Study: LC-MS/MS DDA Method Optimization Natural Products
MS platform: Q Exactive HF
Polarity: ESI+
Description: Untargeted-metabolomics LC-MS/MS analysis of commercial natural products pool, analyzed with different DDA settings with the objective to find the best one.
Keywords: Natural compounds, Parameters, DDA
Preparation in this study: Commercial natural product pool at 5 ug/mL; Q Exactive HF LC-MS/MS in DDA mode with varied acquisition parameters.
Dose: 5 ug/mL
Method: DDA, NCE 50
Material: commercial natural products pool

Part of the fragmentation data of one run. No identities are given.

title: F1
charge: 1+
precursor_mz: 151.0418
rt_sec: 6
mass	RelativeIntensity
67.0548	42
73.0473	83
75.0266	54
75.0441	61
77.0233	33
81.0703	83
91.0576	99
93.0368	72
93.0547	100
95.0338	47
95.0857	86
100.9359	68
105.0703	31
109.0653	35
151.0418	37

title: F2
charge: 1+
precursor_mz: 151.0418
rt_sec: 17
mass	RelativeIntensity
64.9281	46
67.0548	69
70.0658	68
72.9377	37
73.0471	40
75.0267	46
75.0440	50
80.9454	35
81.0702	43
81.9455	35
87.0922	45
91.0578	73
93.0372	77
93.0546	100
95.0494	42
95.0860	57
105.0702	72
109.0652	50
116.9664	40
117.9663	52
123.9643	37
151.0382	48

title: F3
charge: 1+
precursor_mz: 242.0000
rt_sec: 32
mass	RelativeIntensity
57.0704	4
84.9603	14
134.9993	14
153.0099	8
162.9937	28
172.9770	10
190.9887	100
192.9646	11
200.9736	7
218.9838	80
221.0822	7
221.1014	4
235.2238	3

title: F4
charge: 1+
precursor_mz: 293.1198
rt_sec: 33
mass	RelativeIntensity
62.9825	29
68.0502	7
77.9695	24
87.9774	7
104.0089	5
104.9929	5
116.9665	3
130.0244	4
132.0034	38
133.0113	14
134.0191	46
149.0300	100
165.0143	3
191.0405	68
217.0569	10
276.0934	11
293.1201	8

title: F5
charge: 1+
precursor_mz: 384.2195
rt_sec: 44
mass	RelativeIntensity
74.0971	100
120.0763	4
217.2307	14
217.2578	13
303.3049	6
303.3391	6

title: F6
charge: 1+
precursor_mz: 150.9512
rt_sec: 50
mass	RelativeIntensity
55.9352	4
61.0114	26
71.9300	4
72.9378	27
73.0474	71
87.9069	9
90.9482	11
91.0579	100
102.9303	6
105.9174	6
117.9174	4
120.9407	21
135.9279	11
138.9511	11
150.9511	5

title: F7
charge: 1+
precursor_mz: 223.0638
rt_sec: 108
mass	RelativeIntensity
72.0392	19
73.0473	43
91.0579	56
176.9800	26
191.9691	33
206.1538	19
209.0111	100

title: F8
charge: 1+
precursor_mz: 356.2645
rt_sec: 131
mass	RelativeIntensity
57.0706	21
74.0971	100
98.8928	4
214.9592	5
218.0384	21
246.0782	4
303.3208	6

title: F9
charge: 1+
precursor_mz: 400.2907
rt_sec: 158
mass	RelativeIntensity
57.0707	19
63.9234	5
74.0970	100
187.0290	8
218.1906	12
218.2153	26
303.3148	11

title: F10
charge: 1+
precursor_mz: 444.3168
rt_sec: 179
mass	RelativeIntensity
57.0705	26
62.0592	5
70.9673	4
74.0971	100

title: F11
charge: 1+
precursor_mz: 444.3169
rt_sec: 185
mass	RelativeIntensity
57.0705	28
74.0970	100
218.0921	18
416.9630	5
426.3044	5

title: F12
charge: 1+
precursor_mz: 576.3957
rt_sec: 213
mass	RelativeIntensity
57.0705	22
74.0970	100
217.1093	34
257.9395	5
303.3416	6
312.1936	5
317.2765	5
474.7858	6

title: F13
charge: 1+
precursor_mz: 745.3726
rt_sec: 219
mass	RelativeIntensity
144.0809	100
212.1281	33
224.1283	5
355.2015	17

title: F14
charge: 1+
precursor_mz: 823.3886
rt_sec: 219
mass	RelativeIntensity
134.0963	4
144.0809	100
180.1012	4
194.1167	3
212.1281	36
218.7713	7
224.1274	3
248.9254	3
355.2016	20

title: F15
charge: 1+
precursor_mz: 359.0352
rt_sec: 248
mass	RelativeIntensity
116.9669	4
145.0997	4
168.8783	3
217.9913	6
229.9924	8
242.9901	17
243.9723	18
245.9878	36
257.0023	8
257.9867	10
260.0033	23
260.9987	16
261.9810	8
272.9984	19
275.0137	6
275.9974	7
281.0027	9
299.0143	100

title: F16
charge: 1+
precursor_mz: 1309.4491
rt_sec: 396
mass	RelativeIntensity
153.1384	58
181.1338	96
190.0646	19
191.0729	51
206.0606	26
207.0683	100
209.1286	39
221.1078	44
222.1150	55
257.9900	21
259.9895	17
268.9831	21
269.9903	23
270.9813	18
287.9836	18
299.0175	82
301.0310	94
302.0358	17
303.0318	93
355.0435	47
357.0406	39
383.0374	20

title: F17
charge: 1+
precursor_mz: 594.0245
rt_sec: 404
mass	RelativeIntensity
269.0438	5
313.9883	5
314.9942	4
324.9786	6
341.9823	21
342.9898	100
355.9596	11
359.9925	16
361.0004	76
366.0061	9
383.9919	3
394.0142	18
537.0255	3
566.0275	4
594.0245	27

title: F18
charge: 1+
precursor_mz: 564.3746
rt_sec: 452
mass	RelativeIntensity
57.0705	32
74.0970	100
303.3150	3

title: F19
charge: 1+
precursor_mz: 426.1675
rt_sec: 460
mass	RelativeIntensity
57.0706	47
69.0341	20
74.0970	100
165.0548	16
215.0107	12
285.0523	4

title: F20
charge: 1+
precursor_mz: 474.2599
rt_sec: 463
mass	RelativeIntensity
57.0706	33
74.0970	100
143.0551	4
217.8462	19
273.7877	4
278.8434	4
300.9718	4
303.3162	5
429.0663	4

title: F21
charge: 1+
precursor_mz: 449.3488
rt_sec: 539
mass	RelativeIntensity
57.0706	62
74.0971	100
126.0551	4
209.1286	21
218.1288	7
219.1125	3
275.1755	13
292.2022	20
293.1863	14
302.1863	35
376.2594	35

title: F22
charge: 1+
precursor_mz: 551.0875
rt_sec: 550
mass	RelativeIntensity
68.9949	4
85.8876	5
96.1267	5
187.0752	5
191.0708	7
209.8105	5
303.3224	13
321.1139	8
335.0920	24
347.1272	15
349.1056	9
350.1151	11
365.1389	100

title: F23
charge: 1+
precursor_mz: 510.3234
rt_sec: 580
mass	RelativeIntensity
57.0707	29
74.0970	100
90.9777	4
171.1898	4
303.3394	5

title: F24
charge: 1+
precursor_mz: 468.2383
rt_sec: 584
mass	RelativeIntensity
57.0706	44
74.0971	100
89.0600	3
153.1264	3
192.0791	6
203.0713	5
213.0902	7
303.3234	12
371.7339	3

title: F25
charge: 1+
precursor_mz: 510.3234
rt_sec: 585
mass	RelativeIntensity
57.0706	27
74.0971	100
90.9770	8
112.8491	6
165.8479	6
181.0013	6
219.1903	14
394.3765	6
401.4523	7
467.7130	6

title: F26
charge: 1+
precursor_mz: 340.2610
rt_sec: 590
mass	RelativeIntensity
57.0706	40
74.0971	87
98.9846	100

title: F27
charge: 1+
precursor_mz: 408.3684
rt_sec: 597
mass	RelativeIntensity
57.0705	28
74.0971	100
167.1896	3

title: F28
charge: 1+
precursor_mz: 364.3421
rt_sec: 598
mass	RelativeIntensity
57.0706	29
74.0970	100
90.9769	5
159.9996	5
218.7527	13

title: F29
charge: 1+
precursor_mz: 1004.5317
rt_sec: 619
mass	RelativeIntensity
84.0812	24
124.0497	11
131.0083	10
152.0688	11
158.0564	7
172.0357	11
174.0500	84
202.0456	14
205.1203	8
209.0421	100
213.0372	82
213.0865	6
214.0453	44
285.1818	8
311.1971	13
345.2029	23
381.2418	17
397.2353	64
399.2503	16
409.2345	34
427.2445	11
429.2642	27

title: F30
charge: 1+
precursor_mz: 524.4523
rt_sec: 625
mass	RelativeIntensity
57.0706	25
74.0970	100
184.8889	14

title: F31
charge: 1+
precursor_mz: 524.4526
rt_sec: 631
mass	RelativeIntensity
57.0706	29
74.0971	100
91.8940	4
184.8890	43
303.3146	7
303.3490	6

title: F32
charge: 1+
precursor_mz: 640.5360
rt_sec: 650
mass	RelativeIntensity
57.0706	26
74.0970	100
89.0602	4
93.0312	4
94.8817	3
259.1041	4
303.3313	6

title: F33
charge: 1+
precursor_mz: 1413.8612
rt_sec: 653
mass	RelativeIntensity
146.9081	3
197.0778	7
240.2811	3
303.3241	8
343.2251	6
361.2373	4
383.2573	6
387.2509	5
443.2770	72
445.2562	4
461.2876	100
483.3080	58
523.3397	9
559.3563	4
563.3720	15
575.3520	4
581.3806	32
599.3915	7
639.3881	4
657.3972	31
675.4069	62
1397.1221	4

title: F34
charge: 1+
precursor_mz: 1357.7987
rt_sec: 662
mass	RelativeIntensity
197.0781	5
216.7706	4
237.1089	3
307.1881	3
391.2453	5
429.2609	18
447.2716	100
465.2823	99
469.2921	13
487.3031	35
527.3344	10
545.3456	4
549.3547	4
563.3562	4
567.3654	31
585.3759	27
603.3868	7
643.3810	13
661.3916	46
679.4029	33

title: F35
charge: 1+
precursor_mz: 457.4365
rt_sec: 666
mass	RelativeIntensity
57.0706	44
60.0464	6
74.0970	100
77.9917	6
140.8709	5
141.0293	4
208.0120	5
218.1595	24
289.0992	7
298.2505	6
303.3098	5
303.3434	7
363.8759	6

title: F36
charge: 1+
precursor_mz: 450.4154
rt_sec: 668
mass	RelativeIntensity
56.0719	4
57.0706	33
74.0970	100
115.9488	5
154.1124	5
216.8235	19
216.8502	16
293.3389	4
303.3399	10

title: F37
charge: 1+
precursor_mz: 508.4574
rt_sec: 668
mass	RelativeIntensity
57.0705	39
74.0970	100
148.1760	6
218.0135	23
218.0392	11
243.9940	7
285.8798	7
303.3212	13

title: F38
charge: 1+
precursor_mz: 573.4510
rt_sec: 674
mass	RelativeIntensity
57.0706	17
74.0971	100
142.4977	5
219.4591	14
421.7083	5

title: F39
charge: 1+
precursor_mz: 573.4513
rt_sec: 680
mass	RelativeIntensity
55.9045	3
57.0706	16
74.0970	100
303.3413	7
505.4994	5

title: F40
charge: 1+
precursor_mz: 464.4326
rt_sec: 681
mass	RelativeIntensity
57.0705	29
74.0970	100
154.8770	6
303.3219	17

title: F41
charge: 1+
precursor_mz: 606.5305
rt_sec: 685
mass	RelativeIntensity
57.0706	27
74.0971	100
217.0577	6
217.0834	12
303.3200	5

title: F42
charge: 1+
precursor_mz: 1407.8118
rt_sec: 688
mass	RelativeIntensity
133.0236	5
143.0443	8
147.0394	5
185.0551	4
187.0341	12
219.0604	6
259.0914	3
277.1774	3
389.2287	5
407.2400	8
461.2877	10
463.2663	5
479.2978	39
485.2485	4
501.3225	40
507.2919	4
519.3299	7
647.3508	4
665.3613	6
679.3793	17
697.3895	100
715.4001	87

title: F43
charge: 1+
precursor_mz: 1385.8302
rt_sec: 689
mass	RelativeIntensity
197.0784	5
237.1097	3
321.2034	4
405.2612	6
443.2766	17
461.2871	100
479.2976	96
483.3080	13
501.3184	38
541.3497	9
559.3604	4
563.3706	5
577.3711	4
581.3809	29
599.3917	25
617.4020	7
657.3970	12
675.4077	37
693.4182	27

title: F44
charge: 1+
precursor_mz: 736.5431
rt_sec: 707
mass	RelativeIntensity
57.0706	41
74.0970	100
327.0777	22
383.1407	19
439.2026	7

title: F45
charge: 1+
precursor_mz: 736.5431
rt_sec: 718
mass	RelativeIntensity
57.0706	38
64.9778	6
69.0064	4
74.0970	100
89.9155	5
90.9771	16
158.9626	5
327.0776	23
383.1405	19
383.1917	6
439.2026	7

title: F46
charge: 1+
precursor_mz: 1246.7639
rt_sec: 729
mass	RelativeIntensity
90.9771	100
158.9640	97
223.9779	3
226.9515	55
574.3735	3

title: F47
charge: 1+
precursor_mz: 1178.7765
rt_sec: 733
mass	RelativeIntensity
90.9771	100
158.9642	100
226.9516	46
303.3114	5
303.3472	3

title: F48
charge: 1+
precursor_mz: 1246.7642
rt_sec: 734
mass	RelativeIntensity
90.9771	86
158.9642	100
220.2201	4
226.9516	54

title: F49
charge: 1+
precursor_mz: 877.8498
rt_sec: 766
mass	RelativeIntensity
62.9825	17
90.9772	100
92.1274	5
129.9876	96
158.9641	47
197.9754	7
303.3458	12
334.2151	6

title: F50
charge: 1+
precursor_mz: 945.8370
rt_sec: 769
mass	RelativeIntensity
90.9771	100
129.9877	89
153.8938	5
158.9641	44
181.1983	5
197.9760	9
218.2352	19
300.2868	5
303.3232	8
429.1143	5
804.6743	5
893.3898	5

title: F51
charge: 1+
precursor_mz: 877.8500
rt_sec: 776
mass	RelativeIntensity
62.9824	17
90.9772	100
129.9878	84
146.0408	4
147.8920	4
158.9642	38
197.9739	7
201.8378	5
303.3405	9
362.8032	5

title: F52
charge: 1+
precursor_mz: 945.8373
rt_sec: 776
mass	RelativeIntensity
90.9772	100
95.8816	4
106.0973	5
129.9877	73
158.9641	45
197.9746	9
209.2418	4
303.3601	4
620.9502	4
622.3176	4
675.3863	4

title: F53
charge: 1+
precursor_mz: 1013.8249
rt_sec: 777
mass	RelativeIntensity
90.9771	100
124.9441	6
129.9879	71
158.9642	53
178.8787	5
197.9749	8
226.9498	8

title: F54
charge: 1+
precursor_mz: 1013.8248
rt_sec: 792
mass	RelativeIntensity
90.9771	100
129.9877	91
158.9642	58
197.9750	12
224.2849	5
226.9512	8

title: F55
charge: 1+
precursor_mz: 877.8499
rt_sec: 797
mass	RelativeIntensity
62.9823	18
90.9771	100
118.0758	4
129.9878	70
158.9641	37
197.9750	5
226.9502	5
291.0167	4
788.3648	4

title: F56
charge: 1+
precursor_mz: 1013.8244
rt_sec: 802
mass	RelativeIntensity
87.0511	5
90.9771	100
129.9877	78
158.9643	54
197.9753	9
226.9498	10
260.0815	6
265.9625	5
378.0453	5
424.4392	6
446.8704	5
503.5765	5
856.9596	7

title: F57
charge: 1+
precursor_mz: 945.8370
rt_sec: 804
mass	RelativeIntensity
90.9772	100
129.9876	85
158.9644	37
197.9757	7
298.1707	5
363.2395	5
471.3945	6

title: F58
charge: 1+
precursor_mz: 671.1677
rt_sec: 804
mass	RelativeIntensity
62.9825	45
90.9770	4
142.9387	4
198.9649	100
242.9544	34
303.3412	4
311.0901	20
355.0790	13
399.1786	6

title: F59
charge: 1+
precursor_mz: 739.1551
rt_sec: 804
mass	RelativeIntensity
62.9824	47
90.9776	3
142.9392	3
179.8400	3
198.9650	100
224.2847	3
242.9545	31
311.0904	20
355.0804	17
399.1790	8
408.0655	3
467.2073	4

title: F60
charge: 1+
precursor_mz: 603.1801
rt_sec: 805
mass	RelativeIntensity
62.9824	79
116.9929	3
198.9649	100
242.9545	29
303.3111	3
311.0903	11
355.0796	5

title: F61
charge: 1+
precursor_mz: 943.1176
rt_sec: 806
mass	RelativeIntensity
90.9770	10
148.9259	4
198.9649	100
224.9453	4
242.9546	45
311.0896	51
355.0797	52
399.1801	3
467.2049	27

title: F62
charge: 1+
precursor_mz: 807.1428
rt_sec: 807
mass	RelativeIntensity
62.9824	32
90.9770	3
198.9649	100
242.9547	36
303.3210	3
311.0901	32
355.0797	26
467.2012	8

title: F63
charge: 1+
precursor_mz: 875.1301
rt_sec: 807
mass	RelativeIntensity
62.9824	26
90.9771	6
148.9261	7
198.9649	100
224.9442	4
242.9547	43
303.3278	7
311.0900	41
355.0789	34
399.1795	3
467.2058	16
